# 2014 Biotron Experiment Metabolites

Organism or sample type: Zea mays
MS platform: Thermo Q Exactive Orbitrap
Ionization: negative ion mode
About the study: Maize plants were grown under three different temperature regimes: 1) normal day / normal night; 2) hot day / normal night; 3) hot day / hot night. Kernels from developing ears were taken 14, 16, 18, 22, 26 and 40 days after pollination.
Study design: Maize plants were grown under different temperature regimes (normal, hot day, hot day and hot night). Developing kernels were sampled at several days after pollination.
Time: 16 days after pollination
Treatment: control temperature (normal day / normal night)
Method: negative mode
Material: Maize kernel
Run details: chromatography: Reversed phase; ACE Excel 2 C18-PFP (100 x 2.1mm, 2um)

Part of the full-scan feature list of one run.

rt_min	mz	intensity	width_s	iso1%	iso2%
13.89	788.514	2.3e4	4	-	-
13.90	399.007	5.7e4	7	23	44
13.90	394.175	2.3e4	9	-	-
13.91	429.154	8.1e4	8	21	-
13.91	113.110	7.5e4	6	-	-
13.91	367.216	6.7e4	5	-	-
13.91	112.859	6.1e4	3	-	-
13.91	445.236	4.9e4	15	30	-
13.91	529.301	4.3e4	4	-	-
13.91	485.180	4.2e4	32	36	-
13.91	91.093	3.4e4	3	-	-
13.91	497.141	3.2e4	7	-	-
13.91	90.912	2.9e4	4	-	-
13.91	426.028	2.4e4	8	-	-
13.94	327.179	3.5e4	18	-	-
13.95	267.196	4.7e4	9	-	-
13.96	112.953	5.0e4	42	-	-
13.97	309.206	1.6e5	7	18	-
13.97	111.009	3.2e4	10	-	-
13.97	377.193	2.6e4	5	-	-
13.99	315.253	4.9e4	11	-	-
13.99	411.240	4.4e4	5	-	-
14.00	162.049	4.5e4	401	-	-
14.00	339.254	3.1e4	7	-	-
14.00	91.026	2.5e4	53	-	-
14.00	311.184	2.3e4	7	-	-
14.01	243.196	1.3e5	5	20	-
14.01	165.040	9.0e4	8	-	-
14.03	311.222	3.2e5	8	20	-
14.03	379.209	6.0e4	7	17	-
14.03	299.223	2.4e4	8	-	-
14.03	455.268	2.3e4	4	-	-
14.04	233.154	1.7e5	6	15	-
14.04	373.071	3.7e4	11	32	-
14.04	641.122	3.2e4	7	-	-
14.04	702.321	3.2e4	8	38	-
14.04	180.059	3.1e4	287	-	-
14.04	349.066	2.8e4	6	-	-
14.05	634.333	9.5e4	8	33	-
14.06	119.947	2.4e4	10	-	-
14.08	225.149	6.5e4	5	-	-
14.08	271.228	4.4e4	7	-	-
14.08	180.900	2.2e4	44	-	-
14.09	267.160	1.4e5	5	18	-
14.09	257.131	9.8e4	5	19	32
14.10	393.171	9.3e4	13	-	-
14.10	894.544	7.6e4	41	-	-
14.10	241.181	3.7e4	5	-	-
14.10	461.160	3.0e4	11	-	-
14.11	721.500	5.7e4	33	-	-
14.11	349.205	5.7e4	7	9	-
14.14	291.159	4.5e4	9	-	-
14.15	112.999	2.6e5	5	-	-
14.16	267.196	1.6e5	6	22	-
14.16	335.184	3.4e4	5	-	-
14.18	92.007	1.8e5	19	-	-
14.21	594.964	1.1e5	17	11	-
14.21	487.291	2.9e4	10	-	-
14.23	307.195	6.8e4	6	17	-
14.25	293.213	1.1e5	15	23	-
14.25	247.170	3.3e4	5	-	-
14.26	361.204	6.8e4	5	-	-
14.26	120.997	3.4e4	7	-	-
14.28	90.980	2.3e4	50	-	-
14.29	405.193	7.4e4	5	18	77
14.29	113.110	5.6e4	11	-	-
14.30	409.234	1.2e5	12	18	-
14.30	271.228	1.0e5	5	14	-
14.30	461.085	6.8e4	6	41	44
14.30	804.572	5.2e4	33	-	-
14.30	112.863	3.2e4	5	-	-
14.30	91.093	2.6e4	11	-	-
14.30	477.222	2.3e4	9	-	-
14.32	347.058	1.7e5	7	28	9
14.34	112.859	3.6e4	9	-	-
14.34	281.213	2.7e4	7	-	-
14.34	475.176	2.4e4	8	-	-
14.36	265.127	2.1e5	6	20	-
14.38	299.260	1.2e5	10	20	-
14.38	962.529	3.1e4	78	-	-
14.39	358.166	2.8e4	5	-	-
14.41	987.624	9.9e4	32	30	-
14.43	239.067	1.9e5	6	12	-
14.43	92.007	1.7e5	23	-	-
14.43	449.219	4.6e4	6	-	-
14.46	267.196	8.5e4	7	17	-
14.46	375.183	2.9e4	8	-	-
14.47	113.017	4.9e4	73	-	-
14.51	425.257	2.9e5	5	25	-
14.51	986.609	2.7e5	34	-	-
14.51	493.246	2.6e4	5	-	-
14.52	435.254	3.7e4	13	-	-
14.55	469.283	1.3e5	6	29	-
14.55	513.311	7.2e4	4	27	-
14.55	975.576	2.5e4	31	-	-
14.56	243.196	3.3e4	15	-	-
14.59	215.032	3.8e4	101	-	-
14.59	112.863	2.9e4	11	-	-
14.60	286.943	2.7e5	6	13	100
14.60	290.938	8.8e4	5	-	-
